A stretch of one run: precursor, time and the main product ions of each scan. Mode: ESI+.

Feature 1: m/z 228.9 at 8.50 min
55.8 36
57.8 11
57.8 13
69.7 10
70.7 100
72.7 34
79.6 8
86.6 16
103.4 11
108.4 13
119.3 11
120.3 41
132.2 11
133.7 10
160.6 12
168.0 9
183.0 9
184.0 11

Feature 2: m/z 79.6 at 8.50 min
47.8 4
49.8 6
51.8 2
61.8 12
62.8 6
63.7 8
64.7 100
65.7 2
79.6 37

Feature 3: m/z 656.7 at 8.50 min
70.7 100
72.7 23
84.6 22
86.6 36
110.4 36
120.3 25
147.1 16
155.1 20
211.9 15
229.9 21
234.9 16
243.9 23
265.9 21
331.1 21
363.3 16
420.4 16
428.0 33
429.0 26

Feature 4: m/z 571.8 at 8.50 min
70.7 23
72.7 6
84.6 3
86.6 5
115.4 4
129.3 7
133.2 2
197.9 3
212.9 5
225.9 6
227.9 2
229.9 100
230.9 11

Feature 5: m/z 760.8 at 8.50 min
70.7 100
72.7 6
84.6 11
86.6 26
101.5 9
115.4 18
197.9 7
211.9 8
225.9 47
228.9 6
355.3 16
356.3 5
396.7 10
456.3 5
473.6 33
474.6 7
509.1 7
640.6 9

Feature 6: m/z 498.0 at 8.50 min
70.7 100
71.7 5
72.7 5
84.6 7
113.4 4
116.3 2
155.1 3
182.9 4
183.0 22
184.0 2
210.9 4
237.9 3
265.9 30
266.9 3
351.3 33
352.3 5
379.5 2

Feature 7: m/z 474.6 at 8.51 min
69.7 4
70.7 16
72.7 3
84.6 10
86.6 100
87.6 5
102.4 7
110.4 3
116.3 2
118.3 2
129.2 2
214.9 19
215.9 4
228.9 4
230.9 20
242.9 40
243.9 7

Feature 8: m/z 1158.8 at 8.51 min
70.7 70
72.7 10
85.6 8
86.6 22
100.5 8
115.4 39
129.3 28
183.0 8
196.9 11
197.9 47
224.9 12
225.9 100
226.9 8
241.9 9
339.2 15
469.5 14
649.9 13
1158.8 65

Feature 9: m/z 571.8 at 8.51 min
70.7 25
72.7 6
84.6 2
86.6 5
115.4 4
129.3 6
133.2 3
197.9 3
212.9 5
225.9 6
227.9 3
229.9 100
230.9 11

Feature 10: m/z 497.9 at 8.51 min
70.7 100
71.7 4
72.7 3
84.6 5
86.6 4
113.4 2
127.3 2
182.9 3
183.0 25
184.0 3
210.9 3
237.9 3
265.9 29
266.9 3
351.3 26
352.3 4
379.5 3

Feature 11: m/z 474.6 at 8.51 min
69.7 7
70.7 14
72.7 5
84.6 12
86.6 100
87.6 6
102.4 12
110.4 3
118.3 7
127.3 2
185.0 4
214.9 29
228.9 4
230.9 24
231.9 3
242.9 48
243.9 4
342.2 2

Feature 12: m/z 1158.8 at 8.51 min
70.7 55
84.6 25
86.6 20
101.5 17
115.4 21
129.3 14
183.0 14
197.9 47
208.9 10
214.9 10
225.9 100
229.9 12
322.1 12
339.2 19
441.2 9
649.9 13
920.0 10
1158.8 57

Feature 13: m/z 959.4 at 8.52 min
70.7 24
86.6 16
115.4 35
197.9 10
225.9 98
339.2 16
355.3 30
375.4 13
469.5 35
470.5 12
473.6 55
556.0 14
584.5 21
640.7 26
685.8 12
760.8 100
761.8 30
762.8 13

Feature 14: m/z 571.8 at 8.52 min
70.7 23
72.7 7
84.6 3
86.6 5
115.4 4
129.3 6
133.2 3
197.9 3
212.9 4
225.9 6
227.9 2
229.9 100
230.9 11

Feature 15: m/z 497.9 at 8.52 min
70.7 100
71.7 4
72.7 2
84.6 8
86.6 6
141.2 3
182.9 3
183.0 25
184.0 2
210.9 4
237.9 4
265.9 27
266.9 5
351.3 19
352.3 4
379.5 2

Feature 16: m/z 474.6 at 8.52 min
69.7 4
70.7 9
72.7 4
84.6 10
86.6 100
87.6 7
102.4 8
118.3 3
196.9 2
214.9 29
215.9 2
230.9 21
231.9 2
242.9 39
243.9 6
356.3 3

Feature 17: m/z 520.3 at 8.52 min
56.8 2
70.7 15
72.7 4
84.6 2
84.6 2
86.6 10
101.5 2
116.3 3
129.3 2
130.2 3
136.2 4
244.9 2
306.0 5
373.4 2
401.7 2
419.9 18
420.9 6
520.3 100

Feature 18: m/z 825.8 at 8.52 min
70.7 100
115.4 12
129.3 13
183.0 52
197.9 13
225.9 62
229.9 16
242.9 14
265.9 45
339.2 22
351.3 68
379.5 29
469.5 18
479.7 14
497.9 83
499.0 20
571.8 11
584.5 16

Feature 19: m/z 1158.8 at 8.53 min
70.7 90
84.6 25
86.6 28
101.5 11
115.4 27
129.3 27
157.1 9
183.0 18
196.9 11
197.9 10
212.9 9
213.9 9
225.9 100
226.9 10
339.2 13
649.9 21
920.0 10
1158.8 59

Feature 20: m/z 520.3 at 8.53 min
70.7 16
72.7 2
84.6 2
84.6 2
86.6 7
102.4 1
110.4 4
116.3 1
132.3 2
148.1 1
183.0 1
187.0 2
243.9 2
306.0 9
401.7 1
419.9 20
420.9 3
520.3 100

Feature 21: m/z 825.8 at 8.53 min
70.7 92
115.4 10
129.3 13
182.9 17
183.0 35
197.9 16
225.9 42
229.9 20
265.9 33
339.2 23
351.3 45
352.3 11
379.5 33
469.5 35
497.9 100
499.0 16
571.8 10
572.3 13

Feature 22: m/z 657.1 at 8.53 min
70.7 100
72.7 20
86.6 23
110.4 34
120.3 11
155.1 12
181.0 19
216.9 11
225.9 18
234.9 13
236.4 18
243.9 17
265.9 15
406.3 11
420.4 21
428.0 20
429.0 13
462.1 12

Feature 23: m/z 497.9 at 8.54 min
70.7 100
71.7 4
72.7 3
84.6 4
86.6 3
141.2 2
182.9 5
183.0 49
184.0 6
210.9 8
237.9 8
265.9 81
266.9 9
328.2 4
351.3 60
352.3 11
379.5 5

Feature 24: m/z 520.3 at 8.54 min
70.7 8
71.7 2
72.7 3
84.6 1
86.6 5
102.4 1
120.3 2
147.1 1
167.0 1
208.8 1
228.9 1
306.0 4
373.4 3
401.7 1
419.9 21
420.9 4
473.0 1
520.3 100

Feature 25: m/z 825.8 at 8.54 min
70.7 79
115.4 10
129.3 16
183.0 53
197.9 13
225.9 64
229.9 26
265.9 34
339.2 26
351.3 69
352.3 16
379.5 23
380.5 9
469.5 21
497.9 100
499.0 17
571.8 11
572.3 10

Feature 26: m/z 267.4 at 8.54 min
56.8 29
57.7 23
69.7 26
70.7 100
72.7 65
84.6 24
96.5 17
105.9 18
106.3 21
110.4 17
120.3 20
122.2 21
133.7 21
151.1 20
152.1 22
178.9 26
206.8 19
209.8 17

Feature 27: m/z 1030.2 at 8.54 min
70.7 7
86.6 2
208.8 5
305.0 3
306.0 43
307.0 5
308.0 2
373.4 10
419.9 21
420.9 5
520.3 100
521.3 24
522.3 3

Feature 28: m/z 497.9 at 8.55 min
70.7 100
71.7 4
72.7 4
84.6 4
86.6 2
118.3 3
182.9 5
183.0 45
184.0 5
210.9 6
237.9 8
265.9 74
266.9 8
328.2 5
351.3 53
352.3 9
379.5 6

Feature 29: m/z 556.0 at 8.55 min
70.7 93
71.7 9
72.7 6
86.6 41
96.5 8
110.4 12
116.3 6
141.2 7
155.1 8
186.0 8
194.9 6
200.0 32
227.9 15
228.9 38
229.9 6
325.1 7
326.1 100
327.2 15

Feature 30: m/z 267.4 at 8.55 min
54.3 15
55.8 19
56.8 23
57.7 61
70.7 100
72.7 19
82.6 14
84.6 33
122.2 47
124.2 20
136.1 22
140.1 15
147.1 15
156.0 17
156.1 16
162.0 33
206.8 25
209.8 19

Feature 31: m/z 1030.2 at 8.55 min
70.7 7
86.6 3
208.8 2
305.0 2
306.0 35
307.0 8
373.4 7
374.4 2
418.9 3
419.9 19
420.9 4
520.3 100
521.3 27
522.3 4

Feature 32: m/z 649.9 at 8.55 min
70.7 100
71.7 5
84.6 5
86.6 20
104.4 8
110.4 7
120.3 8
127.3 17
133.2 4
155.1 14
183.0 14
198.9 5
210.9 10
216.9 5
340.1 6
343.2 26
426.0 4
448.2 4

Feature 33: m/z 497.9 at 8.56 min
70.7 100
71.7 5
72.7 3
84.6 5
86.6 2
118.3 3
169.0 2
182.9 6
183.0 50
184.0 5
210.9 7
237.9 10
265.9 74
266.9 9
328.2 5
351.3 48
352.3 8
379.5 5

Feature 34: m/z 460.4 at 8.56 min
70.7 100
71.7 3
72.7 18
86.6 3
98.5 10
126.3 7
141.2 2
169.1 29
170.1 3
196.9 25
197.9 2
262.9 15
263.9 3
360.3 23
361.3 5

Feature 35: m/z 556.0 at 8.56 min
70.7 100
71.7 6
72.7 5
84.6 4
86.6 33
87.6 4
98.5 5
110.4 9
141.2 6
155.1 9
186.0 7
194.9 5
200.0 25
201.0 4
227.9 16
228.9 36
326.1 92
327.2 17

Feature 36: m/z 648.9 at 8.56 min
70.7 100
71.7 5
84.6 7
86.6 19
104.4 5
110.4 4
120.3 11
127.3 29
155.1 22
183.0 24
210.9 24
216.9 5
302.0 5
340.2 6
343.2 36
344.2 6
399.7 7
648.9 5

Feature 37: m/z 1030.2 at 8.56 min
70.7 8
72.7 3
86.6 3
208.8 5
305.0 2
306.0 35
307.0 6
373.4 10
418.9 2
419.9 17
420.9 5
520.3 100
521.3 24
522.3 4

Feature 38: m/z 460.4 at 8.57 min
70.7 100
72.7 22
86.6 4
98.5 11
126.3 11
141.2 4
169.1 67
170.1 5
194.9 3
196.9 58
197.9 7
262.9 33
263.9 3
360.3 29
361.4 7

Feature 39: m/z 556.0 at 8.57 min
69.7 3
70.7 100
72.7 4
86.6 31
87.6 4
98.5 7
110.4 5
141.2 7
155.1 9
186.0 3
194.9 3
200.0 19
227.9 10
228.9 40
229.9 3
325.1 3
326.1 99
327.2 16

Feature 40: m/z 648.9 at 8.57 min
70.7 100
71.7 5
84.6 7
86.6 21
104.4 7
120.3 11
127.3 26
133.2 5
155.1 17
181.0 5
183.0 21
210.9 23
216.9 6
302.0 7
343.2 41
344.2 6
426.0 6
648.9 8

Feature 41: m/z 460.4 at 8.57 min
70.7 100
71.7 3
72.7 17
86.6 4
98.5 8
116.3 3
120.3 2
126.3 7
141.2 2
169.1 52
170.1 4
196.9 51
197.9 5
262.9 23
263.9 3
360.3 28
361.4 7

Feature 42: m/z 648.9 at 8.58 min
70.7 100
71.7 9
72.7 5
84.6 5
86.6 17
104.4 5
110.4 6
120.3 11
127.3 27
155.1 16
183.0 23
210.9 23
245.9 6
283.9 5
343.2 35
344.2 5
561.0 5
648.9 6

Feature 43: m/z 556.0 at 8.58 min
70.7 45
71.7 2
86.6 14
87.6 4
98.5 3
126.3 3
141.2 6
155.1 5
186.0 3
194.9 3
200.0 27
201.0 3
227.9 17
228.9 35
229.9 3
325.1 2
326.1 100
327.2 17

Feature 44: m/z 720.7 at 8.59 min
70.7 100
71.7 4
84.6 5
86.6 14
115.4 4
120.3 17
127.3 28
155.1 20
183.0 10
216.9 5
229.9 5
244.9 4
316.1 8
365.4 5
471.6 37
472.6 10
621.3 6
720.7 22

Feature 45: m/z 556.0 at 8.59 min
70.7 44
86.6 14
87.6 2
98.5 3
141.2 3
155.1 4
186.0 3
194.9 6
200.0 29
200.9 3
227.9 21
228.9 30
229.9 3
325.1 3
326.1 100
327.2 16

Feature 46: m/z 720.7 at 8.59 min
70.7 100
71.7 4
86.6 17
102.4 4
120.3 11
127.3 29
155.1 14
183.0 12
216.9 11
228.9 3
244.9 4
337.2 6
399.7 5
471.6 41
472.6 7
613.1 4
621.3 5
720.7 23

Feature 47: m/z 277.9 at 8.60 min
69.7 7
70.7 3
70.7 100
71.7 3
77.6 4
84.6 4
86.6 34
87.6 6
110.3 3
115.3 3
119.8 15
132.2 4
141.2 6
149.1 4
155.1 5
166.0 7
184.9 3
193.9 11

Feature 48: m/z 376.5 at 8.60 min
69.7 4
70.7 100
71.7 4
72.7 4
84.6 5
86.6 24
110.4 3
116.3 3
120.3 4
166.0 5
169.1 3
183.0 31
184.0 6
195.5 2
210.9 5
228.9 3
263.9 3
278.9 4

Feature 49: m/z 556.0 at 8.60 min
70.7 40
86.6 14
87.6 3
98.5 3
126.3 2
141.2 4
155.1 4
186.0 2
194.9 2
200.0 31
201.0 3
227.9 20
228.9 27
229.9 4
325.1 3
326.1 100
327.2 18

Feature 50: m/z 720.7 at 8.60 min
70.7 100
72.7 7
86.6 17
120.3 13
127.3 28
155.1 24
183.0 10
216.9 4
229.9 9
244.9 9
316.1 6
337.2 8
365.4 9
366.4 4
471.6 44
472.6 13
621.3 5
720.7 19

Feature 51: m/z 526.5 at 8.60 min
70.7 100
71.7 5
72.7 28
84.6 4
86.6 30
110.4 8
116.3 30
120.3 8
169.0 4
169.1 33
185.0 14
196.9 54
212.9 12
216.9 5
228.9 5
310.1 13
312.1 17
313.1 4

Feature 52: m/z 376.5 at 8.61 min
56.8 3
70.7 100
71.7 3
71.7 4
72.7 6
84.6 2
86.6 30
87.6 4
116.3 4
120.3 3
129.3 3
136.2 3
183.0 38
184.0 4
210.9 5
211.9 2
228.9 4
262.9 6

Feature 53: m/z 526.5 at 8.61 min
70.7 100
71.7 5
72.7 23
86.6 33
110.4 10
116.3 43
120.3 9
169.1 54
170.1 5
185.0 18
196.9 96
197.9 9
212.9 23
214.9 6
228.9 5
310.1 9
312.1 27
313.1 6

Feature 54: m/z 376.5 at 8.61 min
70.7 100
71.7 3
72.7 4
84.6 6
86.6 26
95.5 3
110.4 4
116.3 5
120.3 3
150.1 4
167.0 3
183.0 40
184.0 3
196.9 3
210.9 3
216.9 3
228.9 5
248.8 3

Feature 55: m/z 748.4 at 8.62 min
70.7 100
71.7 8
72.7 7
86.6 16
120.3 23
127.3 17
155.1 21
183.0 7
227.9 7
229.9 19
239.9 7
243.9 7
264.9 10
415.9 12
514.2 15
515.2 7
597.8 7
748.4 38

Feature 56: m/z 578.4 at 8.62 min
70.7 99
72.7 19
84.6 9
86.6 35
110.4 17
116.3 9
120.3 10
127.3 12
134.2 9
183.0 22
210.9 26
216.9 14
228.9 11
244.9 16
330.2 16
331.2 9
463.4 8
578.4 100

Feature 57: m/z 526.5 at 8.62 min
70.7 88
71.7 9
72.7 26
84.6 4
86.6 24
110.4 5
116.3 39
120.3 4
169.1 42
185.0 19
196.9 100
197.9 12
212.9 25
214.9 7
310.1 8
311.1 4
312.1 19
313.1 6

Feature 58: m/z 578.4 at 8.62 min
69.7 6
70.7 100
72.7 12
84.6 12
84.6 12
86.6 28
110.4 17
116.3 7
120.3 13
138.2 10
183.0 8
210.9 20
216.9 10
228.9 7
244.9 10
330.2 9
463.4 12
578.4 90

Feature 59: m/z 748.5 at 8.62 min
70.7 100
72.7 8
86.6 24
120.3 25
127.3 25
137.2 9
140.2 8
155.1 31
229.9 24
244.9 8
264.9 8
365.4 6
394.6 5
415.9 13
485.8 7
514.2 17
597.8 6
748.4 44

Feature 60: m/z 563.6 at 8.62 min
70.7 100
72.7 14
74.7 17
84.6 17
86.6 25
101.5 9
110.4 8
130.2 23
136.2 11
147.1 47
210.9 12
225.9 14
228.9 26
247.9 19
316.1 13
332.2 11
454.3 12
558.0 12

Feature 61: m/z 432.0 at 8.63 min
56.8 7
70.7 100
72.7 25
84.6 12
84.6 12
86.6 72
102.4 9
104.4 15
110.4 11
116.3 11
120.3 24
129.3 11
147.2 9
173.0 7
186.9 10
214.9 19
216.9 8
243.9 22

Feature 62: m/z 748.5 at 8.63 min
70.7 100
72.7 8
86.6 30
110.4 8
120.3 36
127.3 22
140.2 12
155.1 19
183.0 12
216.9 12
227.9 7
229.9 21
243.9 7
244.9 9
415.9 7
485.8 7
514.2 18
748.4 64

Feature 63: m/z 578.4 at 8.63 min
70.7 100
72.7 8
86.6 23
102.4 8
110.4 13
116.3 13
120.3 9
136.2 6
183.0 18
210.9 29
216.9 6
228.9 10
243.9 7
244.9 12
328.2 7
330.2 9
463.4 10
578.4 73

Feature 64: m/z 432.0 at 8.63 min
56.8 11
70.7 87
72.7 17
84.6 13
84.6 20
86.6 100
102.4 9
104.4 15
110.4 16
116.3 8
120.3 17
129.3 9
159.1 8
167.0 7
214.9 13
216.9 12
225.9 8
243.9 27

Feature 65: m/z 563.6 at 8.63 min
56.8 12
70.7 100
71.7 7
72.7 11
84.6 24
86.6 30
115.4 11
120.3 11
130.2 41
147.1 41
183.0 12
208.9 6
225.9 15
228.9 20
247.9 19
454.3 6
540.7 8
558.0 12

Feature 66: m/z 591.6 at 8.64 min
70.7 100
71.7 7
72.7 5
84.6 8
86.6 15
116.3 7
120.3 9
183.0 3
198.9 6
216.9 14
226.9 18
228.9 7
244.9 12
326.1 5
344.2 43
345.2 4
492.8 6
591.6 7

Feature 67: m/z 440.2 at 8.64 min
70.7 100
71.7 5
84.6 4
86.6 31
98.5 10
116.3 6
126.3 10
136.2 12
183.0 43
184.0 4
197.0 5
210.9 45
211.9 6
214.9 13
224.9 5
228.9 32
326.1 35
327.2 6

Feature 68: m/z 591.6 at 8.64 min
70.7 100
72.7 5
84.6 7
86.6 8
102.4 8
116.3 6
120.3 9
183.0 3
198.9 9
216.9 9
226.9 24
227.9 3
228.9 5
244.9 9
344.2 38
345.2 9
492.8 4
591.6 3

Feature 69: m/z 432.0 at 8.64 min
56.8 6
61.8 6
70.7 100
72.7 16
84.6 9
86.6 83
104.4 16
116.3 13
120.3 14
129.3 6
159.1 7
167.0 6
210.9 6
214.9 11
216.9 7
242.9 6
243.9 22
244.9 7

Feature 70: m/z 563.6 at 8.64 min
70.7 100
72.7 10
74.7 12
84.6 10
86.6 34
101.5 17
102.4 8
110.4 13
120.3 15
130.2 30
136.2 8
147.1 34
183.0 12
210.9 8
225.9 12
228.9 17
247.9 13
558.0 13

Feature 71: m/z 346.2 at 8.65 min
69.7 6
70.7 100
71.7 6
72.7 5
86.6 23
93.5 10
95.5 14
110.4 18
112.4 5
116.3 42
120.3 5
142.2 6
156.1 23
157.1 5
164.0 19
222.9 6
224.9 21
252.8 8

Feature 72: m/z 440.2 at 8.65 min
57.8 6
70.7 100
71.7 5
85.6 5
86.6 32
98.5 6
116.3 7
126.3 12
136.2 11
183.0 47
197.0 4
210.9 44
211.9 5
214.9 16
224.9 7
228.9 34
326.1 33
327.2 7

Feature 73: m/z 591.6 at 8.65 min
70.7 100
71.7 4
72.7 4
74.7 4
84.6 5
86.6 8
102.4 3
120.3 13
198.9 5
216.9 13
226.9 20
228.9 5
244.9 3
244.9 10
246.9 3
344.2 30
345.2 6
492.8 5

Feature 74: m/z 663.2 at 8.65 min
70.7 100
72.7 12
86.6 20
98.5 6
120.3 12
127.3 27
130.2 9
147.1 24
155.1 11
183.0 8
210.9 12
244.9 7
259.9 5
357.3 37
358.3 6
462.4 12
485.8 5
663.2 9

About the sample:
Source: Pseudomonas aeruginosa
Instrument: timsTOF Pro
Preparation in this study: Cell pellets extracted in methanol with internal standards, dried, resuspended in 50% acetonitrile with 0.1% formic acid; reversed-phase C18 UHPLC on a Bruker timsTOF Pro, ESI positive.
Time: grown to OD600 about 2
Method: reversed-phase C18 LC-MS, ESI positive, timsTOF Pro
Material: bacterial cell pellet
Extract: methanol
Strain: isolate MHH16050
Medium: LB medium
Dataset: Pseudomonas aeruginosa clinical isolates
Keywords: Pseudomonas aeruginosa
Repository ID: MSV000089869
